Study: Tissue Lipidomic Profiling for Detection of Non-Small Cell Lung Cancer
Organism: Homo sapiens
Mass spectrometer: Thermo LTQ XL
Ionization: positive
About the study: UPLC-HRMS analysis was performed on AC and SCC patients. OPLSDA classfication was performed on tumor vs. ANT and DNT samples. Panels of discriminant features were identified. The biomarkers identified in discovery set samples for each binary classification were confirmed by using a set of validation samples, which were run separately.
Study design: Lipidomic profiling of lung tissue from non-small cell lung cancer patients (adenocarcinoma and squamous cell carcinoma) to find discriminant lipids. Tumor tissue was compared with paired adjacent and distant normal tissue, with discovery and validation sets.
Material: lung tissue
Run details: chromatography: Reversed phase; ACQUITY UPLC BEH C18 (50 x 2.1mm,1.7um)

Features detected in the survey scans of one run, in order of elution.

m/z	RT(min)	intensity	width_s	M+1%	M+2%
275.1487	0.34	6.4e5	11	-	-
729.4130	0.45	3.3e6	5	40	-
457.2769	0.45	1.7e6	11	-	-
198.1236	0.45	1.4e6	22	-	-
164.1167	0.45	1.3e6	12	-	-
184.0943	0.48	7.3e6	9	-	-
146.1174	0.48	7.0e6	27	8	-
226.1048	0.48	6.1e6	9	-	-
211.0122	0.48	2.7e6	9	-	-
271.9647	0.48	2.1e6	9	-	-
301.1732	0.48	2.1e6	6	-	-
246.1699	0.48	1.9e6	14	-	-
306.0806	0.48	1.5e6	9	-	-
218.9196	0.48	1.4e6	7	-	-
227.9443	0.48	1.4e6	7	-	-
229.1545	0.48	1.4e6	13	-	-
222.8676	0.48	1.2e6	7	-	-
187.9581	0.48	1.1e6	11	-	-
285.9028	0.48	1.0e6	6	-	-
512.0278	0.48	9.6e5	7	-	-
717.3658	0.48	9.4e5	9	-	-
232.1542	0.50	6.4e6	14	15	-
192.0242	0.50	5.7e6	11	-	-
214.0061	0.50	5.5e6	9	-	-
181.0095	0.50	5.2e6	11	-	-
207.0141	0.50	5.1e6	11	-	-
232.8964	0.50	5.1e6	9	-	-
229.9800	0.50	5.1e6	11	-	-
148.0038	0.50	4.0e6	11	-	-
242.9253	0.50	3.9e6	11	-	-
164.0293	0.50	3.8e6	9	-	-
216.9226	0.50	3.8e6	9	-	-
182.0811	0.50	3.6e6	14	-	-
160.0344	0.50	3.5e6	11	-	-
365.1571	0.50	3.5e6	11	-	-
497.2353	0.50	3.5e6	11	-	-
150.0137	0.50	3.4e6	9	-	-
245.1804	0.50	3.4e6	7	-	-
453.2094	0.50	3.3e6	13	-	-
207.9981	0.50	3.3e6	11	-	-
287.9385	0.50	3.0e6	7	-	-
541.2617	0.50	2.8e6	11	-	-
248.8705	0.50	2.7e6	9	-	-
260.1856	0.50	2.6e6	11	-	-
136.0481	0.50	2.6e6	9	-	-
114.8930	0.50	2.5e6	11	-	-
180.0032	0.50	2.3e6	11	-	-
190.0124	0.50	2.3e6	9	-	-
158.9640	0.50	2.2e6	9	-	-
177.0246	0.50	2.2e6	11	-	-
234.8937	0.50	2.1e6	9	-	-
305.1568	0.50	2.0e6	7	-	-
242.0787	0.50	1.9e6	13	-	-
316.9824	0.50	1.8e6	7	-	-
245.9539	0.50	1.8e6	12	-	-
212.9574	0.50	1.8e6	7	-	-
242.0187	0.50	1.8e6	9	-	-
332.9566	0.50	1.8e6	9	-	-
150.1044	0.50	1.8e6	11	-	-
134.0189	0.50	1.7e6	9	-	-
178.1338	0.50	1.7e6	15	-	-
322.0546	0.50	1.6e6	11	-	-
199.9905	0.50	1.6e6	7	-	-
673.3402	0.50	1.6e6	9	-	-
243.9182	0.50	1.6e6	9	-	-
305.9605	0.50	1.5e6	9	-	-
178.0087	0.50	1.5e6	11	-	-
176.0084	0.50	1.4e6	7	-	-
349.1827	0.50	1.4e6	6	-	-
295.9317	0.50	1.3e6	11	-	-
261.1308	0.50	1.1e6	9	-	-
237.9730	0.50	1.1e6	7	-	-
303.8740	0.50	1.1e6	7	-	-
396.1568	0.50	1.1e6	7	-	-
138.0428	0.50	1.1e6	13	-	-
247.2015	0.50	1.1e6	6	-	-
167.0314	0.50	1.1e6	7	-	-
201.1597	0.50	1.0e6	7	-	-
327.8794	0.50	1.0e6	5	-	-
106.9509	0.50	1.0e6	7	-	-
192.0145	0.50	9.7e5	5	-	-
224.8648	0.50	9.5e5	7	-	-
274.8732	0.50	9.2e5	7	-	-
402.1821	0.50	8.6e5	6	-	-
361.0025	0.50	8.1e5	5	-	-
245.9153	0.50	7.4e5	5	-	-
257.9926	0.50	7.0e5	5	-	-
217.1046	0.50	5.9e5	13	-	-
201.9335	0.52	7.6e6	11	-	-
150.9767	0.52	6.2e6	9	-	-
200.0682	0.52	6.0e6	9	-	-
152.0566	0.52	5.3e6	12	-	-
226.0239	0.52	5.0e6	7	-	-
235.1802	0.52	4.4e6	13	18	-
192.0396	0.52	3.9e6	9	-	-
409.1828	0.52	3.7e6	11	-	-
286.9513	0.52	3.7e6	9	-	-
226.9513	0.52	3.5e6	11	-	-
270.9775	0.52	3.4e6	9	-	-
321.1307	0.52	3.3e6	10	-	-
